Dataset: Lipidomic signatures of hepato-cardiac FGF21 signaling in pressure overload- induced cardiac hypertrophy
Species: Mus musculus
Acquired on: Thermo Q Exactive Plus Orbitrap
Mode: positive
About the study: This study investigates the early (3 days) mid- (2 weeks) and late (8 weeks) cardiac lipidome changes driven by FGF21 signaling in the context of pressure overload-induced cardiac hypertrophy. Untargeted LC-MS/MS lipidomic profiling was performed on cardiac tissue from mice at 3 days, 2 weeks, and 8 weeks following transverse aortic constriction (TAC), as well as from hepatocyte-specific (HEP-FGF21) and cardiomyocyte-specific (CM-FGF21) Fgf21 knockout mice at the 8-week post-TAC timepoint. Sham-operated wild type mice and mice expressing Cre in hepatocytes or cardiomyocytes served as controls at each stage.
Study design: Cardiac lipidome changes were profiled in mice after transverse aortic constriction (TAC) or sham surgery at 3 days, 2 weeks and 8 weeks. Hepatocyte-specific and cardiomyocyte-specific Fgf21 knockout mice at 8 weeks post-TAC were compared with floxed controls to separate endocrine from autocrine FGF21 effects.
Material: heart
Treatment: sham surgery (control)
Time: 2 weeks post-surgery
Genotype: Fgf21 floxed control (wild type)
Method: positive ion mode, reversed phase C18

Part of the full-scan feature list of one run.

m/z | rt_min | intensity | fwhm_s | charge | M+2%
178.1223 | 6.20 | 2.0e5 | 37 | - | -
225.2086 | 6.20 | 1.3e5 | 5 | - | -
404.2633 | 6.20 | 1.3e5 | 16 | - | -
376.2321 | 6.20 | 1.1e5 | 18 | - | -
378.2476 | 6.20 | 9.8e4 | 19 | - | -
358.3670 | 6.20 | 7.7e4 | 53 | - | -
329.0043 | 6.20 | 7.7e4 | 53 | - | -
820.5810 | 6.24 | 1.6e6 | 12 | 1 | -
859.5823 | 6.24 | 4.1e5 | 6 | - | -
911.5594 | 6.30 | 1.4e6 | 10 | - | -
807.3186 | 6.30 | 1.1e6 | 12 | - | -
560.9015 | 6.30 | 6.2e5 | 10 | - | -
188.1077 | 6.30 | 4.2e5 | 8 | - | -
805.5750 | 6.34 | 1.0e6 | 10 | - | -
807.3048 | 6.34 | 9.3e5 | 12 | - | -
716.5579 | 6.34 | 8.0e5 | 15 | - | -
806.3051 | 6.34 | 5.6e5 | 14 | - | -
226.1192 | 6.34 | 4.8e5 | 7 | - | -
201.5145 | 6.34 | 3.8e5 | 12 | - | -
202.0154 | 6.34 | 3.7e5 | 14 | - | -
201.7631 | 6.37 | 1.4e6 | 14 | - | -
805.8135 | 6.37 | 9.9e5 | 12 | - | -
202.0166 | 6.37 | 5.3e5 | 10 | - | -
764.5565 | 6.39 | 1.9e6 | 13 | 1 | -
806.8156 | 6.39 | 9.1e5 | 14 | - | -
425.3199 | 6.41 | 4.1e5 | 3 | - | -
637.4781 | 6.41 | 3.6e5 | 6 | - | -
817.5909 | 6.45 | 7.7e5 | 6 | - | -
718.5368 | 6.45 | 5.2e5 | 9 | - | -
718.5175 | 6.45 | 4.5e5 | 5 | - | -
829.5533 | 6.46 | 1.6e6 | 10 | - | -
239.1483 | 6.46 | 2.0e5 | 9 | - | -
195.1223 | 6.46 | 2.0e5 | 8 | - | -
577.5180 | 6.48 | 5.5e5 | 9 | 1 | -
776.5211 | 6.48 | 2.3e5 | 8 | - | -
170.1729 | 6.48 | 1.9e5 | 16 | - | -
722.5111 | 6.50 | 3.5e5 | 6 | - | -
205.1053 | 6.50 | 1.2e5 | 7 | - | -
746.5118 | 6.52 | 2.3e6 | 8 | 1 | 14
791.5396 | 6.52 | 5.1e5 | 7 | - | -
204.8545 | 6.52 | 4.8e5 | 10 | - | -
204.8520 | 6.52 | 2.7e5 | 13 | - | -
204.9770 | 6.52 | 2.7e5 | 9 | - | -
368.4242 | 6.52 | 2.4e5 | 17 | - | -
204.9828 | 6.52 | 2.3e5 | 10 | - | -
204.9806 | 6.52 | 1.6e5 | 10 | - | -
482.4043 | 6.52 | 1.5e5 | 16 | - | -
305.3024 | 6.52 | 1.5e5 | 15 | - | -
208.2687 | 6.52 | 1.1e5 | 9 | - | -
854.5629 | 6.54 | 1.6e6 | 10 | 1 | 19
828.5291 | 6.54 | 3.9e5 | 8 | 1 | -
842.6034 | 6.54 | 1.9e5 | 9 | - | -
690.5444 | 6.54 | 1.6e5 | 15 | - | -
242.2836 | 6.54 | 1.4e5 | 20 | - | -
372.2221 | 6.54 | 1.1e5 | 6 | - | -
394.3518 | 6.54 | 9.5e4 | 17 | - | -
298.3458 | 6.54 | 7.6e4 | 8 | - | -
171.1851 | 6.56 | 9.7e5 | 11 | - | -
840.5531 | 6.56 | 6.6e5 | 10 | 1 | -
388.2531 | 6.56 | 1.1e5 | 13 | - | -
614.4831 | 6.56 | 8.8e4 | 10 | - | -
615.5332 | 6.56 | 7.9e4 | 6 | - | -
752.5202 | 6.57 | 3.5e5 | 12 | 1 | -
796.5777 | 6.57 | 2.0e5 | 15 | - | -
178.1587 | 6.57 | 1.6e5 | 19 | - | -
846.5974 | 6.57 | 1.5e5 | 7 | - | -
169.1696 | 6.58 | 1.4e6 | 9 | - | -
150.1274 | 6.58 | 2.5e5 | 24 | - | -
338.3408 | 6.58 | 1.7e5 | 20 | - | -
184.1805 | 6.58 | 1.6e5 | 32 | - | -
178.1223 | 6.58 | 1.4e5 | 18 | - | -
484.3836 | 6.58 | 1.4e5 | 17 | - | -
496.4201 | 6.58 | 1.3e5 | 13 | - | -
440.3571 | 6.58 | 1.3e5 | 11 | - | -
458.4710 | 6.58 | 1.1e5 | 10 | - | -
389.3962 | 6.58 | 1.0e5 | 11 | - | -
652.4941 | 6.58 | 9.5e4 | 9 | - | -
890.6379 | 6.60 | 8.5e5 | 14 | 1 | 16
439.9960 | 6.60 | 4.8e5 | 7 | 3 | -
589.5180 | 6.60 | 2.1e5 | 9 | 1 | -
876.6203 | 6.60 | 1.9e5 | 8 | - | -
152.1067 | 6.60 | 1.4e5 | 15 | - | -
651.5341 | 6.63 | 2.1e6 | 21 | 1 | 9
659.4914 | 6.63 | 1.0e6 | 11 | 2 | -
858.5224 | 6.63 | 8.7e5 | 10 | 1 | -
793.5925 | 6.63 | 7.9e5 | 26 | - | -
774.5436 | 6.63 | 7.4e5 | 9 | 1 | -
923.6483 | 6.63 | 5.3e5 | 10 | 1 | -
334.3369 | 6.63 | 2.3e5 | 22 | - | -
240.2427 | 6.63 | 2.0e5 | 20 | - | -
153.1383 | 6.63 | 1.9e5 | 22 | - | -
212.2117 | 6.63 | 1.9e5 | 18 | - | -
1317.9740 | 6.63 | 1.6e5 | 9 | - | -
172.1885 | 6.63 | 1.3e5 | 21 | - | -
572.4364 | 6.63 | 1.2e5 | 16 | - | -
891.6174 | 6.63 | 1.2e5 | 6 | - | -
300.2010 | 6.63 | 1.2e5 | 9 | - | -
672.4964 | 6.63 | 1.2e5 | 11 | - | -
283.1744 | 6.63 | 1.2e5 | 15 | - | -
723.5156 | 6.63 | 8.6e4 | 6 | - | -
205.3371 | 6.63 | 7.2e4 | 6 | - | -
865.6249 | 6.66 | 7.8e5 | 10 | - | -
911.5748 | 6.66 | 7.4e5 | 15 | 1 | -
804.5912 | 6.66 | 6.6e5 | 17 | 1 | -
830.5501 | 6.66 | 6.3e5 | 19 | - | -
816.5535 | 6.66 | 3.5e5 | 12 | - | -
937.6641 | 6.66 | 2.1e5 | 10 | - | -
792.7146 | 6.66 | 2.0e5 | 11 | - | -
661.5278 | 6.66 | 1.8e5 | 8 | - | -
864.6019 | 6.66 | 1.7e5 | 12 | 1 | -
702.5071 | 6.66 | 1.6e5 | 10 | - | -
226.1797 | 6.66 | 1.2e5 | 11 | - | -
183.1013 | 6.66 | 1.2e5 | 15 | - | -
678.5431 | 6.66 | 8.2e4 | 6 | - | -
176.1278 | 6.66 | 8.1e4 | 8 | - | -
850.6057 | 6.67 | 3.6e5 | 9 | - | -
536.1647 | 6.67 | 3.3e5 | 8 | - | -
862.5569 | 6.67 | 3.2e5 | 11 | 1 | -
790.6065 | 6.67 | 2.7e5 | 8 | - | -
354.2841 | 6.67 | 2.6e5 | 20 | - | -
754.5364 | 6.67 | 2.1e5 | 6 | - | -
793.7210 | 6.67 | 1.7e5 | 10 | - | -
894.5484 | 6.67 | 1.6e5 | 8 | - | -
776.5238 | 6.67 | 1.6e5 | 12 | - | -
210.1961 | 6.67 | 1.2e5 | 17 | - | -
222.1120 | 6.67 | 1.2e5 | 16 | - | -
486.3548 | 6.67 | 9.3e4 | 9 | - | -
180.1379 | 6.67 | 8.9e4 | 17 | - | -
286.3097 | 6.67 | 8.1e4 | 7 | - | -
346.2216 | 6.67 | 7.9e4 | 9 | - | -
224.1276 | 6.70 | 2.1e6 | 15 | 1 | -
171.1852 | 6.70 | 1.0e6 | 13 | - | -
752.5591 | 6.70 | 6.6e5 | 13 | 1 | -
909.5449 | 6.70 | 5.8e5 | 7 | - | -
186.0577 | 6.70 | 4.5e5 | 20 | - | -
603.5341 | 6.70 | 2.0e5 | 8 | - | -
911.5514 | 6.70 | 1.8e5 | 6 | - | -
173.2009 | 6.70 | 1.4e5 | 10 | - | -
161.1070 | 6.70 | 1.4e5 | 15 | - | -
162.0758 | 6.70 | 1.4e5 | 18 | - | -
824.6153 | 6.70 | 1.4e5 | 6 | - | -
374.3410 | 6.70 | 1.0e5 | 13 | - | -
818.6040 | 6.74 | 1.2e6 | 11 | 1 | -
932.6206 | 6.74 | 1.1e6 | 8 | 1 | -
645.5443 | 6.74 | 7.4e5 | 10 | - | -
884.6145 | 6.74 | 7.2e5 | 13 | 1 | -
988.6835 | 6.74 | 6.6e5 | 8 | 1 | -
974.6675 | 6.74 | 5.8e5 | 11 | - | -
946.6372 | 6.74 | 5.7e5 | 6 | 1 | -
583.3232 | 6.74 | 5.7e5 | 8 | - | -
361.2728 | 6.74 | 4.7e5 | 10 | - | -
797.5856 | 6.74 | 4.1e5 | 15 | - | -
740.5579 | 6.74 | 3.9e5 | 12 | 1 | -
755.6064 | 6.74 | 3.2e5 | 12 | - | -
716.5594 | 6.74 | 2.5e5 | 21 | - | -
424.4867 | 6.74 | 2.3e5 | 23 | - | -
774.5807 | 6.74 | 1.7e5 | 7 | - | -
341.3041 | 6.77 | 1.3e6 | 10 | 1 | -
1496.0653 | 6.77 | 5.4e5 | 9 | 1 | -
778.5381 | 6.77 | 4.8e5 | 13 | - | -
603.2924 | 6.77 | 3.2e5 | 10 | - | -
838.5299 | 6.77 | 2.1e5 | 11 | - | -
415.2106 | 6.77 | 2.0e5 | 27 | - | -
528.4100 | 6.77 | 1.4e5 | 24 | - | -
840.6203 | 6.80 | 1.4e6 | 11 | 1 | -
840.5730 | 6.80 | 8.1e5 | 11 | 1 | -
798.5400 | 6.80 | 4.6e5 | 9 | - | -
958.6306 | 6.80 | 4.0e5 | 6 | - | -
879.6560 | 6.80 | 3.0e5 | 12 | - | -
193.3662 | 6.83 | 9.0e5 | 9 | - | -
913.5784 | 6.83 | 8.3e5 | 11 | 1 | -
193.3636 | 6.83 | 5.7e5 | 11 | - | -
193.4893 | 6.83 | 5.3e5 | 9 | - | -
193.4936 | 6.83 | 4.5e5 | 7 | - | -
195.7641 | 6.83 | 4.5e5 | 9 | - | -
805.5519 | 6.83 | 4.5e5 | 11 | - | -
783.2863 | 6.83 | 4.0e5 | 9 | - | -
193.4915 | 6.83 | 3.7e5 | 9 | - | -
625.4867 | 6.83 | 3.2e5 | 8 | - | -
930.5819 | 6.83 | 2.7e5 | 7 | - | -
274.2732 | 6.83 | 2.7e5 | 36 | - | -
191.2554 | 6.83 | 2.6e5 | 7 | - | -
191.2533 | 6.83 | 2.2e5 | 6 | - | -
930.6042 | 6.84 | 1.9e6 | 9 | 1 | -
865.6414 | 6.84 | 1.5e6 | 11 | 1 | -
195.7667 | 6.84 | 6.8e5 | 9 | - | -
786.5015 | 6.84 | 6.1e5 | 13 | 1 | -
624.4846 | 6.84 | 4.5e5 | 9 | - | -
781.8512 | 6.84 | 4.2e5 | 9 | - | -
193.4870 | 6.84 | 2.5e5 | 9 | - | -
193.6149 | 6.84 | 2.0e5 | 7 | - | -
624.4710 | 6.87 | 4.6e5 | 9 | - | -
623.4700 | 6.87 | 4.5e5 | 10 | - | -
866.6241 | 6.89 | 9.2e5 | 7 | 1 | -
804.5504 | 6.89 | 8.8e5 | 19 | - | -
818.5648 | 6.89 | 5.6e5 | 12 | - | -
850.5580 | 6.89 | 4.4e5 | 16 | - | -
760.5279 | 6.91 | 1.9e6 | 10 | 1 | 14
768.5916 | 6.91 | 1.6e6 | 11 | 1 | 13
167.1540 | 6.91 | 1.6e6 | 20 | 1 | -
198.8535 | 6.91 | 5.1e5 | 6 | - | -
185.0762 | 6.91 | 4.8e5 | 20 | - | -
551.5026 | 6.91 | 4.0e5 | 8 | - | -
198.8512 | 6.91 | 2.9e5 | 10 | - | -
198.9758 | 6.91 | 2.6e5 | 7 | - | -
198.9819 | 6.91 | 2.4e5 | 6 | - | -
354.2838 | 6.91 | 2.2e5 | 11 | - | -
368.4241 | 6.91 | 2.1e5 | 13 | - | -
198.9737 | 6.91 | 1.9e5 | 6 | - | -
338.3407 | 6.91 | 1.5e5 | 9 | - | -
202.2706 | 6.95 | 3.8e5 | 7 | - | -
202.2681 | 6.95 | 2.4e5 | 7 | - | -
239.1483 | 6.95 | 2.0e5 | 9 | - | -
199.1801 | 6.95 | 1.9e5 | 11 | - | -
346.3093 | 6.95 | 1.7e5 | 16 | - | -
279.1584 | 6.98 | 2.6e5 | 59 | - | -
877.6397 | 7.01 | 1.6e6 | 8 | 1 | -
754.5727 | 7.01 | 6.8e5 | 7 | - | -
812.5175 | 7.01 | 6.1e5 | 9 | - | -
649.4897 | 7.01 | 6.0e5 | 6 | - | -
717.5905 | 7.01 | 4.4e5 | 7 | - | -
863.5434 | 7.01 | 4.0e5 | 7 | - | -
199.8707 | 7.01 | 3.6e5 | 8 | - | -
779.5750 | 7.01 | 3.2e5 | 9 | - | -
484.3836 | 7.01 | 2.1e5 | 12 | - | -
170.1729 | 7.01 | 1.9e5 | 11 | - | -
736.5851 | 7.03 | 8.7e5 | 9 | 1 | -
891.6584 | 7.03 | 8.0e5 | 8 | 1 | -
880.5679 | 7.03 | 7.1e5 | 10 | - | -
339.2887 | 7.03 | 4.9e5 | 10 | - | -
226.1197 | 7.03 | 2.4e5 | 33 | - | -
700.5706 | 7.06 | 5.1e5 | 7 | - | -
313.2729 | 7.06 | 3.6e5 | 11 | - | -
195.7430 | 7.06 | 2.1e5 | 7 | - | -
193.5746 | 7.06 | 1.6e5 | 5 | - | -
780.5887 | 7.08 | 5.1e5 | 10 | - | -
650.4827 | 7.08 | 4.4e5 | 14 | - | -
659.4911 | 7.08 | 3.3e5 | 7 | 2 | -
439.9960 | 7.08 | 3.0e5 | 13 | - | -
757.8806 | 7.09 | 4.8e5 | 10 | - | -
193.5768 | 7.09 | 4.6e5 | 9 | - | -
649.4993 | 7.09 | 3.4e5 | 12 | - | -
445.3668 | 7.09 | 2.4e5 | 11 | - | -
193.7061 | 7.09 | 2.4e5 | 11 | - | -
756.5561 | 7.09 | 2.0e5 | 25 | - | -
833.5698 | 7.12 | 5.7e5 | 8 | - | -
193.7012 | 7.12 | 4.5e5 | 6 | - | -
189.7638 | 7.12 | 3.8e5 | 9 | - | -
649.4794 | 7.12 | 3.0e5 | 14 | - | -
189.7659 | 7.14 | 9.0e5 | 8 | - | -
193.5795 | 7.14 | 7.4e5 | 8 | - | -
721.5587 | 7.14 | 4.9e5 | 7 | - | -
817.6240 | 7.14 | 4.6e5 | 11 | - | -
680.5243 | 7.14 | 4.4e5 | 8 | - | -
658.5399 | 7.14 | 2.6e5 | 70 | - | -
1490.1123 | 7.14 | 2.1e5 | 15 | - | -
193.8302 | 7.14 | 1.8e5 | 7 | - | -
161.1070 | 7.19 | 1.6e5 | 31 | - | -
690.5069 | 7.21 | 7.6e5 | 12 | 1 | -
796.5224 | 7.21 | 2.8e5 | 9 | - | -
884.6151 | 7.21 | 2.3e5 | 14 | 1 | -
419.3146 | 7.21 | 1.9e5 | 8 | - | -
429.3719 | 7.22 | 1.8e6 | 8 | - | -
430.3805 | 7.22 | 1.6e6 | 8 | 1 | -
169.1696 | 7.22 | 1.1e6 | 37 | - | -
865.6498 | 7.22 | 3.4e5 | 7 | - | -
1482.0852 | 7.22 | 3.3e5 | 6 | 1 | -
165.0907 | 7.22 | 1.7e5 | 6 | - | -
754.5383 | 7.22 | 1.3e5 | 18 | - | -
698.5121 | 7.24 | 5.2e5 | 10 | 1 | -
710.5120 | 7.24 | 4.2e5 | 9 | 1 | -
433.3285 | 7.24 | 3.6e5 | 6 | 2 | -
909.6306 | 7.24 | 1.5e5 | 14 | - | -
192.8509 | 7.24 | 1.0e5 | 9 | - | -
282.2785 | 7.24 | 8.7e4 | 9 | - | -
850.5575 | 7.26 | 1.5e6 | 13 | 1 | 15
1475.1496 | 7.26 | 1.7e5 | 10 | 1 | 78
572.4364 | 7.26 | 1.4e5 | 66 | - | -
875.6465 | 7.26 | 1.3e5 | 15 | - | -
867.5645 | 7.28 | 5.4e5 | 11 | 1 | -
619.4380 | 7.28 | 2.9e5 | 7 | 3 | -
895.6157 | 7.28 | 2.3e5 | 13 | 1 | -
465.0809 | 7.28 | 1.8e5 | 11 | - | -
839.5433 | 7.28 | 1.5e5 | 6 | - | -
355.2832 | 7.28 | 1.3e5 | 9 | - | -
286.3097 | 7.28 | 1.1e5 | 63 | - | -
730.5753 | 7.31 | 4.6e5 | 17 | - | -
1498.0820 | 7.31 | 4.0e5 | 11 | 1 | -
937.6623 | 7.31 | 3.5e5 | 14 | 1 | -
951.6777 | 7.31 | 2.6e5 | 12 | 1 | -
628.5383 | 7.31 | 2.4e5 | 11 | - | -
789.5984 | 7.31 | 2.1e5 | 7 | - | -
748.5847 | 7.31 | 1.6e5 | 9 | - | -
468.3887 | 7.31 | 1.3e5 | 12 | - | -
755.6075 | 7.31 | 1.0e5 | 11 | - | -
730.5935 | 7.31 | 9.6e4 | 8 | - | -
824.5772 | 7.33 | 4.5e5 | 7 | 1 | -
704.5586 | 7.33 | 3.5e5 | 10 | - | -
762.6002 | 7.33 | 2.4e5 | 8 | 1 | -
168.1573 | 7.33 | 2.4e5 | 31 | - | -
558.3841 | 7.33 | 2.3e5 | 13 | 3 | -
192.8522 | 7.33 | 1.8e5 | 9 | - | -
841.6394 | 7.33 | 1.7e5 | 9 | - | -
874.6421 | 7.33 | 1.6e5 | 9 | - | -
813.5280 | 7.33 | 1.5e5 | 5 | - | -
196.2687 | 7.33 | 1.3e5 | 7 | - | -
928.6537 | 7.33 | 1.3e5 | 13 | 2 | -
153.0908 | 7.33 | 1.1e5 | 14 | - | -
200.5676 | 7.33 | 8.8e4 | 7 | - | -
599.5028 | 7.34 | 7.0e5 | 7 | 1 | -
842.5651 | 7.34 | 6.3e5 | 11 | 1 | 22
762.5031 | 7.34 | 3.6e5 | 8 | 1 | -
736.5286 | 7.34 | 3.6e5 | 12 | - | -
199.1801 | 7.34 | 2.6e5 | 36 | - | -
827.6261 | 7.34 | 2.2e5 | 8 | 1 | -
755.5406 | 7.34 | 1.6e5 | 8 | - | -
173.2009 | 7.34 | 1.3e5 | 32 | - | -
200.5693 | 7.34 | 1.2e5 | 4 | - | -
1489.0439 | 7.34 | 1.2e5 | 6 | - | -
785.3000 | 7.34 | 1.1e5 | 5 | - | -
771.5720 | 7.34 | 7.5e4 | 16 | - | -
200.6903 | 7.34 | 7.3e4 | 4 | - | -
1480.0346 | 7.36 | 8.0e5 | 7 | 1 | 50
749.6162 | 7.36 | 4.2e5 | 9 | 1 | -
391.2833 | 7.36 | 2.7e5 | 106 | - | -
878.6376 | 7.36 | 2.4e5 | 15 | 1 | -
228.2318 | 7.36 | 1.9e5 | 38 | - | -
853.6119 | 7.36 | 1.4e5 | 5 | - | -
833.5685 | 7.36 | 1.0e5 | 4 | - | -
690.5429 | 7.37 | 7.3e5 | 10 | 1 | -
766.5748 | 7.37 | 5.0e5 | 3 | - | -
150.1275 | 7.37 | 2.0e5 | 84 | - | -
751.5469 | 7.37 | 1.6e5 | 10 | - | -
731.6075 | 7.37 | 1.3e5 | 9 | - | -
193.1220 | 7.37 | 7.5e4 | 11 | - | -
731.5782 | 7.39 | 1.9e5 | 16 | - | -
737.5306 | 7.40 | 1.8e5 | 12 | - | -
837.0713 | 7.40 | 1.4e5 | 9 | 2 | -
787.5765 | 7.42 | 9.2e5 | 10 | 1 | -
842.6361 | 7.42 | 7.0e5 | 13 | 1 | -
605.5407 | 7.42 | 3.0e5 | 9 | - | -
805.5542 | 7.42 | 2.1e5 | 14 | - | -
195.1224 | 7.42 | 1.7e5 | 37 | - | -
1478.1134 | 7.42 | 1.5e5 | 8 | 1 | 52
836.5869 | 7.42 | 9.1e4 | 4 | - | -
171.1853 | 7.44 | 1.1e6 | 35 | - | -
780.5916 | 7.44 | 3.3e5 | 15 | 1 | -
988.7542 | 7.44 | 1.1e5 | 10 | - | -
790.5217 | 7.45 | 1.2e6 | 8 | 1 | -
788.5238 | 7.45 | 6.1e5 | 13 | 1 | -
334.3369 | 7.45 | 2.2e5 | 86 | - | -
828.5485 | 7.45 | 1.6e5 | 11 | - | -
197.1421 | 7.45 | 8.9e4 | 9 | - | -
641.5508 | 7.45 | 8.2e4 | 5 | - | -
376.2321 | 7.45 | 7.9e4 | 13 | - | -
496.4202 | 7.45 | 7.8e4 | 17 | - | -
1486.0815 | 7.48 | 1.9e5 | 8 | 1 | -
830.5465 | 7.48 | 1.9e5 | 30 | 1 | -
625.4962 | 7.48 | 1.7e5 | 10 | - | -
929.1552 | 7.48 | 1.3e5 | 15 | - | -
175.1227 | 7.48 | 1.3e5 | 66 | - | -
172.1522 | 7.48 | 8.2e4 | 18 | - | -
540.4462 | 7.48 | 7.7e4 | 14 | - | -
416.2484 | 7.48 | 7.6e4 | 8 | - | -
816.5515 | 7.50 | 1.7e6 | 10 | - | -
814.5699 | 7.50 | 1.6e6 | 10 | 1 | -
730.5404 | 7.50 | 1.3e6 | 7 | 1 | -
702.4921 | 7.50 | 7.3e5 | 9 | 2 | -
468.6630 | 7.50 | 3.3e5 | 9 | 3 | -
760.5294 | 7.50 | 2.2e5 | 9 | - | -
1403.9749 | 7.50 | 1.9e5 | 8 | 1 | -
494.8809 | 7.50 | 1.8e5 | 11 | 2 | -
283.1744 | 7.50 | 1.4e5 | 31 | - | -
909.6685 | 7.50 | 1.3e5 | 13 | - | -
824.6134 | 7.50 | 9.5e4 | 8 | - | -
198.2706 | 7.50 | 8.8e4 | 6 | - | -
404.2635 | 7.50 | 8.5e4 | 15 | - | -
282.2785 | 7.50 | 7.5e4 | 12 | - | -
850.6417 | 7.53 | 8.6e5 | 11 | 1 | 18
653.5508 | 7.53 | 2.0e5 | 10 | - | -
934.6357 | 7.53 | 1.3e5 | 9 | 1 | -
610.5403 | 7.53 | 9.3e4 | 19 | - | -
889.5789 | 7.55 | 1.5e6 | 10 | 1 | 20
744.5541 | 7.55 | 8.7e5 | 12 | 1 | -
625.5187 | 7.55 | 6.8e5 | 11 | 1 | -
906.5825 | 7.55 | 5.7e5 | 9 | 1 | -
867.6584 | 7.55 | 2.4e5 | 10 | 1 | -
700.5278 | 7.55 | 2.2e5 | 9 | - | -
889.5570 | 7.55 | 2.1e5 | 7 | 1 | -
868.6413 | 7.55 | 1.8e5 | 11 | 1 | -
911.5596 | 7.55 | 1.5e5 | 6 | 1 | -
930.6061 | 7.55 | 1.3e5 | 9 | - | -
230.2474 | 7.55 | 9.6e4 | 22 | - | -
227.1273 | 7.55 | 7.8e4 | 35 | - | -
169.1696 | 7.58 | 1.2e6 | 21 | - | -
853.6409 | 7.58 | 3.8e5 | 11 | 1 | -
777.5628 | 7.58 | 2.1e5 | 9 | - | -
660.4892 | 7.58 | 1.0e5 | 58 | - | -
799.5930 | 7.58 | 9.8e4 | 9 | - | -
242.2586 | 7.58 | 8.8e4 | 16 | - | -
